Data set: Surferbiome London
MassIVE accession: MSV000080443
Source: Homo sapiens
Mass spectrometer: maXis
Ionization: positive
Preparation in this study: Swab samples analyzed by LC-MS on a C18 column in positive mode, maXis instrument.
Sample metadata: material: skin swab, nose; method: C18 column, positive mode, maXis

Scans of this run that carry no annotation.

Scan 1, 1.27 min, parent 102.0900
m/z (Th) & Relative (%) \\
79.015 & 32.1 \\
97.032 & 33.7 \\
100.029 & 16.1 \\
102.089 & 100.0 \\

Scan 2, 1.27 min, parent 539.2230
m/z (Th) & Relative (%) \\
149.056 & 7.6 \\
150.068 & 8.6 \\
163.077 & 6.3 \\
165.055 & 8.8 \\
180.982 & 6.0 \\
181.054 & 6.0 \\
183.096 & 6.3 \\
200.065 & 6.2 \\
215.028 & 6.8 \\
225.083 & 7.1 \\
225.109 & 21.0 \\
226.117 & 6.4 \\
227.095 & 10.7 \\
236.057 & 6.6 \\
262.796 & 6.0 \\
298.191 & 6.7 \\
299.156 & 7.1 \\
329.130 & 8.3 \\
337.105 & 100.0 \\
338.107 & 28.3 \\
340.107 & 8.3 \\
346.017 & 6.6 \\
365.138 & 11.5 \\
367.155 & 6.9 \\
381.100 & 7.5 \\
435.093 & 9.7 \\
447.104 & 7.6 \\
483.121 & 6.9 \\

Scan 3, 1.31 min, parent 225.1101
m/z (Th) & Relative (%) \\
86.094 & 29.3 \\
105.033 & 27.4 \\
109.060 & 36.3 \\
114.063 & 31.8 \\
121.100 & 26.4 \\
147.117 & 30.8 \\
153.055 & 27.9 \\
157.081 & 26.4 \\
159.972 & 27.4 \\
164.109 & 28.4 \\
165.088 & 63.7 \\
166.088 & 24.9 \\
167.040 & 33.3 \\
167.112 & 30.3 \\
178.058 & 31.3 \\
179.064 & 34.8 \\
180.093 & 30.3 \\
181.045 & 25.9 \\
191.108 & 41.8 \\
191.177 & 28.4 \\
195.069 & 23.9 \\
197.109 & 26.9 \\
206.073 & 41.3 \\
206.161 & 24.4 \\
207.058 & 32.3 \\
207.147 & 24.4 \\
209.150 & 61.2 \\
225.111 & 100.0 \\

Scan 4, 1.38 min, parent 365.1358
m/z (Th) & Relative (%) \\
105.031 & 5.1 \\
123.054 & 7.5 \\
129.929 & 6.3 \\
132.097 & 6.5 \\
159.065 & 5.3 \\
167.071 & 11.3 \\
168.069 & 7.3 \\
169.091 & 7.3 \\
183.025 & 6.7 \\
183.098 & 5.8 \\
188.070 & 12.6 \\
188.089 & 7.3 \\
195.058 & 5.9 \\
195.116 & 5.5 \\
199.000 & 5.4 \\
206.067 & 6.2 \\
207.061 & 5.1 \\
211.088 & 5.8 \\
212.071 & 6.1 \\
232.076 & 5.4 \\
233.080 & 5.1 \\
233.119 & 5.3 \\
237.026 & 6.3 \\
253.114 & 7.0 \\
265.082 & 6.1 \\
287.118 & 7.1 \\
334.103 & 6.7 \\
365.137 & 100.0 \\

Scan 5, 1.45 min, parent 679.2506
m/z (Th) & Relative (%) \\
151.063 & 2.5 \\
160.997 & 3.3 \\
188.065 & 2.8 \\
195.058 & 2.7 \\
240.911 & 2.8 \\
242.032 & 3.1 \\
268.957 & 2.6 \\
279.693 & 3.5 \\
295.027 & 2.7 \\
298.015 & 3.0 \\
306.987 & 3.5 \\
323.060 & 2.8 \\
323.753 & 3.5 \\
337.105 & 45.7 \\
337.171 & 3.0 \\
338.106 & 9.4 \\
347.179 & 2.4 \\
365.136 & 100.0 \\
365.195 & 3.5 \\
366.141 & 20.5 \\
366.203 & 3.8 \\
367.136 & 4.3 \\
368.432 & 2.8 \\
415.925 & 2.5 \\
437.044 & 2.5 \\
469.064 & 2.9 \\
475.092 & 3.3 \\
563.112 & 3.3 \\

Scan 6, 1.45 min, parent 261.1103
m/z (Th) & Relative (%) \\
95.047 & 17.6 \\
101.056 & 17.0 \\
107.035 & 16.2 \\
123.077 & 14.0 \\
125.097 & 16.5 \\
127.076 & 16.5 \\
143.107 & 19.2 \\
144.106 & 16.5 \\
149.098 & 15.1 \\
153.103 & 17.3 \\
171.082 & 23.1 \\
181.052 & 17.6 \\
187.087 & 24.2 \\
199.084 & 19.8 \\
203.085 & 17.3 \\
205.990 & 17.3 \\
207.136 & 33.0 \\
209.150 & 24.5 \\
214.149 & 16.2 \\
215.058 & 13.5 \\
217.124 & 14.8 \\
224.160 & 19.5 \\
227.062 & 17.6 \\
227.162 & 15.1 \\
239.069 & 16.2 \\
243.054 & 14.0 \\
245.150 & 15.9 \\
261.114 & 100.0 \\

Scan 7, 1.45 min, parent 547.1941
m/z (Th) & Relative (%) \\
160.987 & 3.2 \\
167.066 & 3.0 \\
173.093 & 4.0 \\
183.093 & 4.0 \\
183.141 & 3.7 \\
193.048 & 2.9 \\
203.062 & 2.8 \\
222.051 & 3.2 \\
233.078 & 19.5 \\
248.047 & 3.6 \\
267.060 & 3.5 \\
278.873 & 4.2 \\
291.080 & 2.9 \\
295.198 & 2.8 \\
299.150 & 3.9 \\
311.149 & 2.9 \\
337.106 & 100.0 \\
338.108 & 31.2 \\
339.117 & 6.1 \\
344.163 & 2.8 \\
347.245 & 3.2 \\
350.118 & 2.7 \\
355.131 & 3.4 \\
359.113 & 2.9 \\
365.138 & 5.4 \\
388.007 & 3.2 \\
389.145 & 4.5 \\
531.979 & 3.2 \\

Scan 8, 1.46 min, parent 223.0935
m/z (Th) & Relative (%) \\
81.068 & 12.4 \\
85.062 & 10.5 \\
95.082 & 8.1 \\
101.096 & 15.8 \\
106.961 & 13.9 \\
109.114 & 11.3 \\
111.041 & 14.1 \\
117.119 & 16.0 \\
123.083 & 11.5 \\
139.038 & 9.8 \\
141.089 & 12.2 \\
141.957 & 13.0 \\
143.099 & 10.3 \\
159.964 & 5.8 \\
167.109 & 9.0 \\
178.121 & 12.8 \\
179.065 & 10.7 \\
183.101 & 9.8 \\
187.065 & 9.6 \\
195.139 & 12.0 \\
204.131 & 9.0 \\
205.078 & 9.2 \\
207.090 & 12.6 \\
207.136 & 9.6 \\
208.090 & 12.0 \\
217.077 & 11.7 \\
217.182 & 15.6 \\
223.094 & 100.0 \\

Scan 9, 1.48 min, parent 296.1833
m/z (Th) & Relative (%) \\
85.071 & 13.9 \\
95.082 & 12.4 \\
105.031 & 10.6 \\
114.091 & 15.9 \\
121.098 & 10.6 \\
125.056 & 14.3 \\
137.092 & 16.6 \\
151.158 & 13.0 \\
153.090 & 13.0 \\
159.100 & 8.4 \\
160.986 & 11.5 \\
165.093 & 11.7 \\
169.161 & 10.2 \\
174.051 & 14.8 \\
181.081 & 9.3 \\
182.094 & 10.4 \\
183.098 & 100.0 \\
183.131 & 10.8 \\
184.106 & 26.0 \\
185.100 & 9.3 \\
193.150 & 11.3 \\
197.012 & 9.1 \\
203.147 & 8.6 \\
215.061 & 9.5 \\
236.009 & 12.4 \\
239.088 & 9.7 \\
257.244 & 11.9 \\
285.071 & 9.3 \\

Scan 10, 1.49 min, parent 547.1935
m/z (Th) & Relative (%) \\
167.071 & 2.8 \\
188.069 & 2.3 \\
221.110 & 2.6 \\
224.043 & 2.3 \\
233.077 & 17.7 \\
236.002 & 2.3 \\
237.017 & 2.1 \\
249.153 & 2.3 \\
274.047 & 2.3 \\
296.045 & 2.3 \\
315.265 & 2.5 \\
319.039 & 2.3 \\
319.159 & 2.1 \\
337.106 & 100.0 \\
338.108 & 14.8 \\
339.111 & 7.3 \\
340.019 & 3.1 \\
340.259 & 2.3 \\
343.120 & 2.8 \\
343.149 & 2.2 \\
347.260 & 2.6 \\
349.259 & 2.6 \\
358.085 & 3.1 \\
375.278 & 2.2 \\
390.160 & 2.6 \\
407.054 & 2.3 \\
409.043 & 2.3 \\
461.056 & 2.3 \\

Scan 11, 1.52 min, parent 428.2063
m/z (Th) & Relative (%) \\
104.108 & 12.0 \\
113.055 & 14.3 \\
114.089 & 100.0 \\
115.971 & 10.2 \\
130.167 & 13.6 \\
143.106 & 16.3 \\
149.060 & 11.0 \\
150.007 & 9.6 \\
163.075 & 9.8 \\
164.078 & 10.0 \\
183.101 & 23.6 \\
184.103 & 9.4 \\
202.010 & 9.8 \\
205.138 & 11.4 \\
211.089 & 11.6 \\
215.055 & 9.2 \\
237.109 & 12.8 \\
241.074 & 12.2 \\
241.108 & 12.6 \\
251.124 & 9.2 \\
266.141 & 11.6 \\
267.160 & 14.3 \\
269.149 & 12.6 \\
281.104 & 9.4 \\
284.095 & 13.2 \\
285.081 & 9.8 \\
292.152 & 10.4 \\
368.245 & 10.6 \\

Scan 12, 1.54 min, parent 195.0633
m/z (Th) & Relative (%) \\
94.071 & 34.3 \\
97.097 & 43.8 \\
99.077 & 28.1 \\
100.045 & 20.5 \\
113.938 & 48.6 \\
122.064 & 58.9 \\
123.074 & 41.8 \\
124.042 & 34.3 \\
136.075 & 28.8 \\
146.062 & 48.6 \\
147.042 & 24.7 \\
151.073 & 31.5 \\
159.103 & 32.2 \\
165.086 & 46.6 \\
167.066 & 27.4 \\
176.977 & 34.9 \\
177.054 & 35.6 \\
177.102 & 37.0 \\
178.090 & 37.7 \\
179.102 & 72.6 \\
183.004 & 8.2 \\
195.062 & 100.0 \\

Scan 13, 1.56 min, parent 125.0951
m/z (Th) & Relative (%) \\
79.937 & 22.3 \\
83.047 & 27.5 \\
84.958 & 22.3 \\
97.064 & 30.1 \\
100.033 & 25.4 \\
107.062 & 37.3 \\
107.085 & 47.7 \\
108.045 & 21.2 \\
125.094 & 100.0 \\

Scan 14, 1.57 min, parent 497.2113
m/z (Th) & Relative (%) \\
77.943 & 6.0 \\
127.960 & 4.9 \\
137.055 & 5.7 \\
153.057 & 5.6 \\
166.093 & 4.5 \\
167.078 & 5.7 \\
183.042 & 5.0 \\
185.083 & 20.6 \\
209.077 & 6.4 \\
227.014 & 4.7 \\
227.093 & 5.2 \\
231.202 & 4.7 \\
253.113 & 5.5 \\
254.804 & 5.0 \\
261.102 & 8.5 \\
297.131 & 5.4 \\
299.122 & 5.8 \\
304.120 & 6.5 \\
329.112 & 5.0 \\
330.144 & 4.6 \\
336.772 & 7.4 \\
337.104 & 100.0 \\
338.109 & 29.7 \\
339.107 & 5.1 \\
353.100 & 4.7 \\
369.108 & 5.0 \\
400.137 & 5.2 \\
411.090 & 4.8 \\

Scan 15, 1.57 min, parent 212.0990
m/z (Th) & Relative (%) \\
98.882 & 7.0 \\
99.041 & 5.8 \\
105.032 & 65.4 \\
106.040 & 4.1 \\
108.043 & 4.7 \\
111.043 & 5.2 \\
116.151 & 5.9 \\
121.082 & 5.8 \\
123.039 & 6.4 \\
141.051 & 5.0 \\
141.125 & 5.6 \\
149.059 & 100.0 \\
149.104 & 5.3 \\
150.062 & 32.3 \\
152.108 & 5.4 \\
153.049 & 5.4 \\
153.096 & 5.7 \\
153.132 & 6.6 \\
167.107 & 4.1 \\
168.069 & 4.3 \\
168.089 & 4.3 \\
169.047 & 6.1 \\
175.866 & 6.3 \\
183.152 & 5.3 \\
193.136 & 6.9 \\
194.085 & 9.3 \\
195.124 & 6.3 \\
196.076 & 7.2 \\

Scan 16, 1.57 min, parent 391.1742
m/z (Th) & Relative (%) \\
105.029 & 16.5 \\
127.056 & 17.7 \\
168.998 & 20.0 \\
176.127 & 20.0 \\
181.057 & 16.5 \\
183.109 & 16.8 \\
195.061 & 31.6 \\
195.948 & 16.1 \\
217.106 & 16.1 \\
219.079 & 24.8 \\
223.092 & 20.0 \\
233.079 & 100.0 \\
234.080 & 19.0 \\
249.084 & 23.2 \\
259.087 & 21.9 \\
259.141 & 25.5 \\
261.113 & 19.0 \\
264.073 & 18.4 \\
292.078 & 18.1 \\
293.200 & 19.0 \\
339.140 & 16.1 \\
345.019 & 15.5 \\
355.015 & 15.5 \\
371.085 & 16.8 \\
375.132 & 19.4 \\
375.338 & 17.7 \\
383.210 & 19.0 \\
389.254 & 17.1 \\

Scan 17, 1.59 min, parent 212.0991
m/z (Th) & Relative (%) \\
87.898 & 3.6 \\
89.050 & 4.5 \\
103.058 & 4.2 \\
105.032 & 36.9 \\
106.033 & 5.2 \\
109.066 & 4.0 \\
109.099 & 3.8 \\
149.059 & 100.0 \\
149.096 & 4.8 \\
150.062 & 19.7 \\
150.090 & 3.8 \\
153.051 & 7.3 \\
153.088 & 4.0 \\
154.055 & 4.0 \\
167.074 & 3.6 \\
169.088 & 3.8 \\
170.104 & 5.5 \\
172.082 & 4.4 \\
177.057 & 5.5 \\
178.026 & 4.9 \\
189.121 & 5.7 \\
193.045 & 4.9 \\
194.939 & 3.5 \\
195.065 & 5.3 \\
195.103 & 4.2 \\
196.115 & 3.5 \\
203.059 & 5.3 \\
212.097 & 7.0 \\

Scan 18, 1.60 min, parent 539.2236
m/z (Th) & Relative (%) \\
78.055 & 5.4 \\
104.992 & 5.5 \\
149.059 & 5.5 \\
183.098 & 7.5 \\
185.078 & 5.4 \\
199.116 & 6.2 \\
223.113 & 5.8 \\
225.053 & 5.9 \\
225.110 & 33.9 \\
267.112 & 7.7 \\
283.155 & 12.0 \\
290.131 & 5.7 \\
299.104 & 6.0 \\
315.129 & 6.8 \\
326.126 & 5.4 \\
329.147 & 6.9 \\
334.387 & 5.7 \\
337.105 & 100.0 \\
338.103 & 22.9 \\
339.123 & 6.3 \\
363.080 & 7.8 \\
365.134 & 18.1 \\
366.140 & 10.6 \\
377.025 & 7.6 \\
409.122 & 6.3 \\
416.111 & 6.0 \\
443.045 & 7.5 \\
503.228 & 7.0 \\

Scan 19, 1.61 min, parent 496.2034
m/z (Th) & Relative (%) \\
94.129 & 5.2 \\
115.035 & 9.8 \\
133.051 & 8.3 \\
147.080 & 4.5 \\
161.807 & 4.7 \\
167.068 & 5.6 \\
185.082 & 28.3 \\
223.101 & 5.2 \\
234.052 & 5.7 \\
255.068 & 4.6 \\
261.110 & 8.6 \\
279.843 & 4.4 \\
283.081 & 4.8 \\
283.143 & 4.4 \\
283.918 & 6.3 \\
284.132 & 5.1 \\
295.065 & 5.2 \\
317.135 & 5.1 \\
327.275 & 4.9 \\
335.075 & 5.5 \\
337.039 & 8.0 \\
337.105 & 100.0 \\
338.107 & 29.2 \\
339.082 & 5.3 \\
339.151 & 5.4 \\
347.135 & 11.0 \\
416.111 & 4.4 \\
453.262 & 5.0 \\

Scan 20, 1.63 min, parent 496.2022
m/z (Th) & Relative (%) \\
97.024 & 5.7 \\
125.063 & 5.7 \\
127.036 & 7.1 \\
133.048 & 5.9 \\
153.056 & 6.7 \\
163.198 & 5.4 \\
167.076 & 9.4 \\
184.095 & 5.8 \\
185.079 & 19.3 \\
185.105 & 6.0 \\
194.056 & 7.1 \\
209.082 & 5.9 \\
217.077 & 5.9 \\
233.068 & 5.9 \\
251.090 & 5.9 \\
261.108 & 7.5 \\
264.096 & 5.7 \\
279.893 & 7.4 \\
281.103 & 10.5 \\
297.172 & 5.8 \\
299.115 & 6.7 \\
303.140 & 9.8 \\
307.213 & 5.5 \\
337.105 & 100.0 \\
338.107 & 25.3 \\
339.112 & 10.4 \\
347.127 & 6.2 \\
415.434 & 5.5 \\

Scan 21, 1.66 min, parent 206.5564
m/z (Th) & Relative (%) \\
84.077 & 44.9 \\
93.963 & 31.2 \\
95.083 & 44.9 \\
97.099 & 34.1 \\
105.031 & 100.0 \\
123.079 & 36.2 \\
124.084 & 38.4 \\
131.974 & 23.2 \\
143.992 & 42.7 \\
145.105 & 29.7 \\
145.964 & 29.7 \\
149.102 & 52.2 \\
151.077 & 60.2 \\
152.076 & 35.5 \\
153.093 & 43.5 \\
155.077 & 15.9 \\
155.126 & 12.3 \\
165.111 & 30.4 \\
169.078 & 43.5 \\
172.119 & 49.3 \\
174.054 & 10.9 \\
181.012 & 34.8 \\
185.985 & 29.0 \\
187.098 & 87.0 \\
189.119 & 47.8 \\
190.072 & 30.4 \\
197.009 & 81.2 \\
199.058 & 31.9 \\

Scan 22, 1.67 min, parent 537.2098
m/z (Th) & Relative (%) \\
90.947 & 7.8 \\
151.063 & 7.8 \\
181.081 & 7.2 \\
185.094 & 9.6 \\
209.114 & 8.8 \\
223.092 & 7.6 \\
225.108 & 12.5 \\
261.068 & 7.4 \\
265.098 & 6.7 \\
267.125 & 8.2 \\
271.048 & 6.8 \\
275.078 & 7.4 \\
283.047 & 7.2 \\
288.032 & 7.5 \\
288.967 & 7.2 \\
291.117 & 7.4 \\
295.164 & 7.8 \\
296.121 & 7.5 \\
307.130 & 6.8 \\
337.105 & 100.0 \\
338.108 & 36.0 \\
339.109 & 8.2 \\
339.146 & 7.5 \\
340.107 & 9.0 \\
355.281 & 7.8 \\
355.731 & 8.0 \\
365.131 & 11.5 \\
379.162 & 6.8 \\

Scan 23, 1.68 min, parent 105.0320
m/z (Th) & Relative (%) \\
81.394 & 20.4 \\
105.033 & 100.0 \\

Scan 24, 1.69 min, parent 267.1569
m/z (Th) & Relative (%) \\
82.023 & 20.6 \\
95.082 & 23.5 \\
97.064 & 18.5 \\
99.042 & 25.3 \\
100.990 & 23.5 \\
121.098 & 45.2 \\
125.096 & 28.8 \\
132.102 & 19.2 \\
135.116 & 19.6 \\
137.057 & 23.5 \\
149.059 & 21.4 \\
155.104 & 22.8 \\
173.083 & 18.5 \\
181.044 & 23.1 \\
183.101 & 17.8 \\
193.982 & 20.6 \\
209.080 & 17.4 \\
220.095 & 18.9 \\
224.169 & 17.4 \\
232.219 & 23.8 \\
239.007 & 23.1 \\
245.032 & 17.4 \\
249.219 & 18.9 \\
250.051 & 29.5 \\
250.146 & 17.8 \\
251.859 & 17.8 \\
252.086 & 17.4 \\
267.159 & 100.0 \\

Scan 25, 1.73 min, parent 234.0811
m/z (Th) & Relative (%) \\
95.047 & 23.2 \\
98.071 & 2.5 \\
105.032 & 32.5 \\
109.099 & 19.4 \\
135.079 & 26.6 \\
157.096 & 23.6 \\
157.942 & 18.1 \\
162.070 & 21.5 \\
169.097 & 30.8 \\
181.054 & 7.2 \\
181.081 & 11.0 \\
183.101 & 25.7 \\
195.105 & 5.9 \\
198.116 & 9.7 \\
199.126 & 22.4 \\
201.005 & 24.9 \\
207.136 & 27.9 \\
209.952 & 16.9 \\
215.101 & 24.0 \\
216.120 & 17.7 \\
218.077 & 6.3 \\
223.060 & 27.0 \\
234.083 & 100.0 \\

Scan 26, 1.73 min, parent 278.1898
m/z (Th) & Relative (%) \\
91.053 & 39.0 \\
103.056 & 36.6 \\
105.030 & 31.4 \\
116.981 & 41.3 \\
117.076 & 33.7 \\
125.054 & 32.0 \\
135.042 & 32.0 \\
149.096 & 36.0 \\
153.072 & 37.2 \\
159.013 & 44.2 \\
159.065 & 34.3 \\
167.063 & 38.4 \\
179.079 & 31.4 \\
191.086 & 40.7 \\
192.088 & 69.2 \\
223.101 & 31.4 \\
229.037 & 36.0 \\
233.110 & 31.4 \\
244.124 & 33.7 \\
245.098 & 31.4 \\
249.046 & 35.5 \\
259.141 & 37.2 \\
260.137 & 34.3 \\
261.042 & 34.9 \\
268.075 & 77.3 \\
269.091 & 33.1 \\
272.920 & 40.7 \\
278.194 & 100.0 \\

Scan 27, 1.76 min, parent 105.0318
m/z (Th) & Relative (%) \\
88.025 & 47.4 \\
95.043 & 35.3 \\
105.032 & 100.0 \\

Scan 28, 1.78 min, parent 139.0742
m/z (Th) & Relative (%) \\
79.019 & 41.5 \\
79.903 & 9.9 \\
81.068 & 40.8 \\
97.066 & 38.2 \\
97.986 & 74.4 \\
111.083 & 50.6 \\
113.103 & 33.5 \\
116.966 & 30.9 \\
121.028 & 35.5 \\
139.075 & 100.0 \\

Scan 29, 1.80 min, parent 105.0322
m/z (Th) & Relative (%) \\
96.050 & 20.7 \\
105.032 & 100.0 \\

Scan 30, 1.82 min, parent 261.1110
m/z (Th) & Relative (%) \\
90.899 & 14.2 \\
97.067 & 12.0 \\
105.033 & 11.6 \\
125.096 & 11.4 \\
133.095 & 12.4 \\
138.090 & 12.8 \\
143.067 & 12.4 \\
143.108 & 20.7 \\
145.098 & 14.4 \\
151.074 & 12.4 \\
161.094 & 11.6 \\
162.030 & 11.0 \\
175.125 & 16.1 \\
192.940 & 12.4 \\
201.089 & 12.4 \\
207.138 & 16.7 \\
209.116 & 13.4 \\
211.056 & 11.4 \\
215.038 & 14.6 \\
221.079 & 13.8 \\
225.011 & 12.0 \\
225.115 & 13.8 \\
227.093 & 11.0 \\
227.163 & 11.0 \\
243.124 & 21.3 \\
244.111 & 11.6 \\
244.148 & 22.0 \\
261.113 & 100.0 \\
